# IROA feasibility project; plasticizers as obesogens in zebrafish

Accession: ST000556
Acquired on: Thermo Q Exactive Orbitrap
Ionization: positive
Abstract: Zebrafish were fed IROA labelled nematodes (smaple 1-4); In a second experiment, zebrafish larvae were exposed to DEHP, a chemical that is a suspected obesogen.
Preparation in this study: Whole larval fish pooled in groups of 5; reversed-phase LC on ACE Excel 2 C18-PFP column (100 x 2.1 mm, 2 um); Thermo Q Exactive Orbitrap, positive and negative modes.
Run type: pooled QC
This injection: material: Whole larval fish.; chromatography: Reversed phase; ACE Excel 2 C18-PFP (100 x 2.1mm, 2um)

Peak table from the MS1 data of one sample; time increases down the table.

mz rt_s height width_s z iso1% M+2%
437.235 472 3.5e4 2 - - -
141.044 472 3.4e4 8 - - -
432.280 472 1.7e5 2 1 25 -
102.008 472 4.8e4 4 - - -
195.968 472 4.4e4 47 - - -
143.070 472 4.1e4 7 - - -
217.050 473 3.2e5 2 1 9 -
149.063 473 7.0e4 2 - - -
236.130 473 7.4e4 2 - - -
258.113 473 7.5e4 2 - - -
90.550 473 3.5e4 1 - - -
81.014 473 3.7e4 4 - - -
221.170 473 3.3e4 6 - - -
99.504 473 3.3e4 2 - - -
208.132 474 4.8e4 3 - - -
98.014 474 9.9e4 294 - - -
201.124 474 6.2e4 2 - - -
190.993 474 5.4e4 50 - - -
159.557 474 2.3e5 2 2 13 -
323.085 474 8.9e4 2 - - -
157.055 474 5.5e4 2 - - -
107.033 474 5.4e4 26 - - -
148.048 474 5.2e4 2 - - -
99.557 474 4.3e4 3 - - -
255.943 474 4.1e4 48 - - -
139.043 474 4.1e4 2 - - -
200.583 474 3.2e4 2 - - -
111.541 474 1.9e5 2 - - -
197.100 474 1.8e5 2 - - -
177.567 474 5.9e4 2 - - -
108.518 474 5.3e4 2 - - -
113.036 474 5.0e4 3 - - -
138.066 474 4.8e4 2 - - -
258.105 474 4.6e4 1 - - -
183.081 474 4.4e4 2 - - -
183.101 474 3.4e4 19 - - -
108.536 475 6.8e4 2 - - -
218.984 475 5.5e4 49 - - -
195.088 475 4.6e4 2 - - -
100.533 475 3.4e4 3 - - -
144.992 475 6.6e4 49 - - -
147.031 475 4.2e4 121 - - -
223.093 475 4.0e4 5 - - -
100.529 475 5.7e4 5 - - -
99.506 475 3.2e4 4 - - -
83.517 475 6.2e4 4 - - -
104.532 476 3.2e4 13 - - -
77.999 477 5.2e4 3 - - -
247.107 477 4.2e4 2 - - -
82.022 478 1.7e5 7 - - -
90.549 478 1.0e5 25 - - -
83.037 478 7.3e4 13 - - -
103.032 479 7.5e4 23 - - -
70.514 479 5.1e4 12 - - -
446.258 479 3.5e4 2 - - -
337.088 479 9.3e4 3 1 14 -
83.037 479 6.8e4 4 - - -
114.073 480 2.2e5 82 - - -
476.305 480 1.1e5 2 1 25 -
90.504 480 9.1e4 5 - - -
102.063 480 3.8e4 2 - - -
77.999 481 5.6e4 8 - - -
247.108 481 1.1e5 2 1 16 -
83.536 482 8.5e4 4 - - -
155.118 482 3.9e4 2 - - -
229.146 483 2.6e5 2 1 24 -
149.023 483 2.1e5 14 1 11 -
212.120 483 7.8e4 2 1 22 -
182.107 483 7.7e4 4 2 30 -
167.033 483 7.2e4 13 1 7 -
73.532 483 6.9e4 20 - - -
83.517 483 6.0e4 4 - - -
83.037 483 6.2e4 1 - - -
83.517 483 7.0e4 2 - - -
82.019 483 3.3e4 12 - - -
90.507 484 6.0e4 4 - - -
83.536 484 8.2e4 2 - - -
102.061 484 6.7e4 14 - - -
88.076 485 1.4e5 48 1 6 -
83.037 486 8.0e4 3 - - -
144.021 486 6.6e4 14 - - -
167.105 486 3.4e4 5 - - -
520.332 487 8.0e4 2 1 31 -
109.101 487 7.2e4 6 - - -
127.111 487 7.1e4 6 1 8 -
197.078 487 4.9e4 14 - - -
83.037 487 6.9e4 2 - - -
199.987 488 2.5e5 235 - - -
227.130 488 1.7e5 2 - - -
153.111 488 1.4e5 2 - - -
146.093 488 7.7e4 2 - - -
144.081 488 4.2e4 2 - - -
83.536 488 8.9e4 7 - - -
125.096 488 5.7e4 2 - - -
70.514 488 5.0e4 3 - - -
93.024 489 3.6e4 37 - - -
91.024 489 2.0e5 52 - - -
83.037 489 8.0e4 3 - - -
77.999 489 5.1e4 3 - - -
269.171 489 4.3e4 3 - - -
81.014 489 3.4e4 4 - - -
70.514 489 4.9e4 6 - - -
330.204 490 9.0e4 2 1 16 -
90.548 491 9.7e4 5 - - -
89.507 491 2.1e5 36 - - -
169.086 491 6.8e4 8 - - -
111.522 491 6.3e4 48 - - -
279.156 491 3.5e4 6 - - -
83.037 492 6.9e4 3 - - -
124.037 492 3.4e4 49 - - -
90.503 492 9.8e4 3 - - -
83.517 492 6.8e4 3 - - -
77.999 492 5.8e4 4 - - -
229.097 492 5.0e4 2 1 18 -
90.521 492 1.1e5 4 - - -
102.062 492 4.5e4 2 - - -
90.506 493 7.0e4 4 - - -
564.360 493 4.8e4 2 1 29 -
83.517 494 6.2e4 4 - - -
342.085 494 4.9e4 2 - - -
427.185 494 3.3e4 2 - - -
133.032 494 6.7e4 2 - - -
170.117 495 4.1e4 2 - - -
81.014 495 3.3e4 5 - - -
70.514 496 5.1e4 13 - - -
242.149 496 1.7e5 2 - - -
234.131 496 7.7e4 2 1 19 -
77.999 496 6.2e4 10 - - -
102.008 496 5.4e4 2 - - -
116.053 496 4.1e4 3 - - -
72.009 496 3.7e4 49 - - -
83.037 496 7.1e4 3 - - -
211.094 496 3.8e4 15 - - -
91.524 497 1.3e5 30 - - -
82.022 497 1.8e5 29 - - -
292.098 497 1.1e5 2 1 15 -
270.116 497 7.9e4 2 - - -
102.006 497 7.1e4 4 - - -
89.507 498 1.9e5 1 - - -
73.532 498 6.7e4 1 - - -
90.521 498 9.6e4 8 - - -
202.144 498 1.6e5 2 - - -
83.037 498 6.6e4 4 - - -
313.209 499 3.3e4 1 - - -
90.548 499 1.0e5 23 - - -
99.014 499 9.0e4 12 - - -
91.528 499 3.7e4 49 - - -
231.153 500 1.3e5 2 - - -
230.149 500 9.1e4 2 - - -
102.061 500 8.4e4 24 - - -
73.532 500 6.8e4 3 - - -
82.019 500 3.2e4 7 - - -
152.947 501 5.9e4 48 - - -
231.123 501 3.6e4 2 - - -
73.532 502 6.0e4 4 - - -
127.075 502 3.6e4 37 - - -
104.532 502 3.4e4 23 - - -
137.132 502 1.6e5 4 1 10 -
271.114 502 6.7e4 4 - - -
222.131 502 5.6e4 2 - - -
186.019 502 7.0e4 50 - - -
193.973 502 3.7e4 48 - - -
90.550 503 5.9e4 2 - - -
91.524 503 1.2e5 3 - - -
83.517 503 6.7e4 3 - - -
151.112 503 6.3e4 4 - - -
242.149 503 4.2e4 2 - - -
209.115 504 1.8e5 4 1 10 -
231.113 504 1.4e5 2 1 14 -
169.122 504 6.8e4 4 - - -
102.062 504 6.3e4 5 - - -
83.037 504 6.9e4 2 - - -
335.222 504 4.5e4 2 2 28 -
235.094 504 1.1e5 8 1 16 -
194.117 504 9.0e4 26 - - -
89.507 505 1.9e5 3 - - -
83.517 505 6.9e4 1 - - -
342.086 505 8.4e4 2 1 13 -
133.032 505 6.4e4 2 - - -
202.519 505 5.7e4 2 2 20 -
347.039 505 3.7e4 2 - - -
273.167 506 1.6e5 5 1 14 -
251.184 506 1.2e5 5 1 14 -
168.109 506 1.2e5 2 2 20 -
83.536 506 8.7e4 12 - - -
83.037 506 6.2e4 2 - - -
83.517 506 6.1e4 1 - - -
289.117 506 4.5e4 2 - - -
112.520 506 3.2e4 6 - - -
89.507 507 1.8e5 2 - - -
90.503 507 1.0e5 5 - - -
102.006 507 7.2e4 7 - - -
130.509 507 5.2e4 49 - - -
167.104 508 9.9e4 2 - - -
229.074 508 4.0e4 2 - - -
142.070 508 1.4e5 2 - - -
91.524 508 1.3e5 6 - - -
153.578 508 1.1e5 2 2 19 -
229.141 508 9.5e4 8 - - -
121.557 508 9.2e4 2 - - -
130.562 508 5.8e4 2 - - -
133.567 508 4.8e4 2 - - -
89.507 508 2.1e5 3 - - -
83.517 508 6.4e4 4 - - -
90.550 508 9.6e4 2 - - -
102.062 508 6.6e4 3 - - -
307.111 508 6.2e4 2 - - -
81.014 508 3.3e4 19 - - -
357.235 509 4.6e4 2 2 30 -
73.532 509 7.2e4 6 - - -
218.120 510 3.2e4 2 - - -
313.070 510 3.1e5 3 - - -
385.219 510 1.3e5 2 - - -
459.255 510 1.3e5 3 1 24 -
108.536 510 5.1e4 3 - - -
221.999 510 4.4e4 3 - - -
228.990 510 1.8e5 2 1 4 14
207.158 510 1.1e5 9 1 10 -
276.951 510 6.4e4 2 - - -
329.042 510 5.7e4 2 - - -
217.997 510 5.3e4 3 - - -
279.155 510 4.8e4 2 - - -
527.113 510 4.7e4 3 - - -
354.096 510 4.1e4 3 - - -
215.981 510 3.5e4 2 - - -
128.107 510 3.3e4 22 - - -
305.029 511 2.8e5 2 1 10 -
130.024 511 2.1e5 2 - - -
170.034 511 1.4e5 2 - - -
141.532 511 1.3e5 3 - - -
114.019 511 7.1e4 2 - - -
201.050 511 6.6e4 2 - - -
121.019 511 6.2e4 3 - - -
313.551 511 4.9e4 2 - - -
135.510 511 4.4e4 2 - - -
148.039 511 4.3e4 2 - - -
147.519 511 4.2e4 1 - - -
275.018 511 4.1e4 2 - - -
131.023 511 3.8e4 2 - - -
108.518 511 3.8e4 3 - - -
199.004 511 3.2e4 2 - - -
153.018 511 2.6e5 2 2 9 -
489.170 511 2.4e5 2 1 17 -
126.505 511 2.3e5 2 - - -
405.081 511 2.0e5 2 1 17 -
257.008 511 2.0e5 3 1 12 -
190.002 511 2.0e5 3 - - -
285.521 511 1.9e5 2 2 21 -
125.023 511 1.8e5 2 - - -
135.042 511 1.6e5 2 - - -
117.500 511 1.5e5 3 - - -
272.053 511 1.3e5 2 1 8 -
318.049 511 1.2e5 3 1 8 -
278.060 511 1.0e5 3 - - -
136.531 511 9.7e4 2 - - -
254.045 511 9.3e4 3 - - -
107.013 511 8.9e4 3 - - -
511.152 511 8.2e4 2 - - -
70.028 511 8.0e4 2 - - -
175.515 511 4.8e4 2 - - -
156.026 511 4.6e4 2 - - -
130.526 511 4.6e4 2 - - -
233.992 511 4.5e4 3 - - -
130.016 511 4.2e4 2 - - -
739.226 511 4.1e4 2 1 26 -
128.028 511 3.7e4 3 - - -
208.012 511 3.7e4 2 - - -
225.039 511 3.2e4 1 - - -
505.132 511 2.4e5 2 1 24 -
89.507 511 1.7e5 1 - - -
158.526 511 1.7e5 2 - - -
140.010 511 1.1e5 3 - - -
108.494 511 7.5e4 3 - - -
90.507 511 6.0e4 2 - - -
157.061 511 5.3e4 2 - - -
104.523 511 4.6e4 3 - - -
314.073 511 4.3e4 3 - - -
116.520 511 3.9e4 2 - - -
298.035 511 3.3e4 2 - - -
231.028 511 8.5e4 3 - - -
129.509 511 8.0e4 3 - - -
331.080 511 4.9e4 4 - - -
113.528 511 4.8e4 2 - - -
143.106 511 7.0e4 4 - - -
125.096 511 4.8e4 13 - - -
340.031 511 3.9e4 2 - - -
91.505 512 4.8e4 8 - - -
77.999 512 5.0e4 2 - - -
73.532 512 5.8e4 2 - - -
89.507 512 1.8e5 1 - - -
119.013 512 6.2e4 70 - - -
363.237 513 4.6e4 3 - - -
89.507 514 2.0e5 7 - - -
77.999 514 4.8e4 4 - - -
93.024 514 3.8e4 97 - - -
277.068 514 4.5e4 3 - - -
156.042 514 2.9e5 124 - - -
256.164 514 5.0e4 2 - - -
157.085 515 3.2e5 3 1 11 -
136.544 515 1.1e5 3 - - -
218.984 515 5.0e4 97 - - -
139.075 515 3.8e4 5 - - -
148.553 515 3.7e4 3 - - -
148.052 515 2.3e5 3 - - -
175.096 515 1.5e5 3 1 10 -
129.091 515 4.8e4 6 - - -
83.517 515 7.5e4 5 - - -
111.080 515 5.3e4 4 - - -
90.503 515 9.8e4 5 - - -
150.014 515 3.8e4 27 - - -
102.006 516 8.2e4 4 - - -
83.037 516 5.4e4 1 - - -
299.092 516 4.1e4 2 - - -
107.033 516 3.2e4 67 - - -
123.040 516 5.7e4 188 - - -
137.009 516 3.5e4 2 - - -
70.514 517 4.9e4 5 - - -
73.532 517 7.2e4 5 - - -
83.037 517 5.6e4 2 - - -
119.001 517 5.5e4 50 - - -
102.062 518 4.9e4 2 - - -
267.156 518 4.3e4 3 - - -
168.109 519 3.6e4 2 2 31 -
82.019 519 4.4e4 14 - - -
88.076 519 1.4e5 20 - - -
363.237 519 7.0e4 2 1 23 -
150.044 519 4.5e4 4 - - -
83.536 520 1.0e5 9 - - -
83.517 520 7.4e4 7 - - -
151.041 520 3.9e4 4 - - -
116.053 520 3.4e4 8 - - -
132.523 520 4.9e4 4 - - -
271.115 520 4.8e4 3 1 9 -
168.054 520 3.7e4 3 - - -
177.040 520 6.9e4 4 - - -
83.037 520 6.9e4 5 - - -
144.031 520 6.8e4 5 - - -
73.532 521 6.5e4 3 - - -
162.008 521 4.9e4 135 - - -
89.507 521 2.0e5 4 - - -
90.521 521 1.1e5 5 - - -
131.533 522 4.1e4 1 - - -
146.096 522 4.1e4 4 - - -
88.521 523 3.3e4 25 - - -
189.065 523 2.7e5 2 - - -
139.052 523 1.0e5 2 - - -
73.532 523 7.4e4 1 - - -
212.141 523 3.5e4 2 - - -
363.237 523 1.6e5 4 1 19 -
221.609 523 5.6e4 3 - - -
201.096 524 5.2e4 3 2 25 -
181.099 524 1.2e5 2 2 27 -
361.190 524 3.4e4 2 1 15 -
77.999 524 6.2e4 8 - - -
82.022 524 2.1e5 16 - - -
147.044 525 7.4e4 5 - - -
212.118 525 4.8e4 2 - - -
109.022 525 1.1e5 20 - - -
89.507 525 2.2e5 4 - - -
99.014 526 1.0e5 20 - - -
168.016 526 9.9e4 142 - - -
102.061 526 8.2e4 12 - - -
155.070 526 7.4e4 7 - - -
90.506 526 5.9e4 2 - - -
156.049 526 4.3e4 4 - - -
77.999 526 4.6e4 3 - - -
102.005 527 7.8e4 2 - - -
73.532 527 7.1e4 5 - - -
123.049 527 6.5e4 19 - - -
108.536 527 4.1e4 7 - - -
142.070 527 2.4e5 3 - - -
97.991 527 1.6e5 69 - - -
131.064 527 4.1e4 2 - - -
167.557 527 3.8e4 4 - - -
153.091 527 3.7e4 18 - - -
194.175 527 1.7e5 4 1 11 -
101.096 527 7.8e4 3 - - -
130.086 527 5.0e4 4 - - -
142.572 527 3.6e4 3 - - -
130.562 527 3.2e5 3 - - -
121.557 527 1.5e5 3 - - -
201.089 527 9.3e4 4 - - -
90.507 527 8.1e4 3 - - -
247.085 527 7.2e4 3 - - -
142.123 527 7.0e4 4 - - -
145.122 527 5.0e4 3 - - -
119.054 527 4.8e4 3 - - -
99.557 527 3.3e4 6 - - -
100.029 528 1.8e5 173 - - -
102.509 528 3.8e4 15 - - -
309.126 528 6.1e4 2 - - -
281.149 528 2.4e5 2 1 17 -
331.108 528 1.2e5 2 1 18 -
100.529 528 4.3e4 6 - - -
72.009 528 3.4e4 62 - - -
83.536 529 1.0e5 10 - - -
217.133 529 8.0e4 2 1 16 -
281.030 529 4.9e4 2 - - -
89.507 530 2.3e5 3 - - -
140.055 530 5.1e4 15 - - -
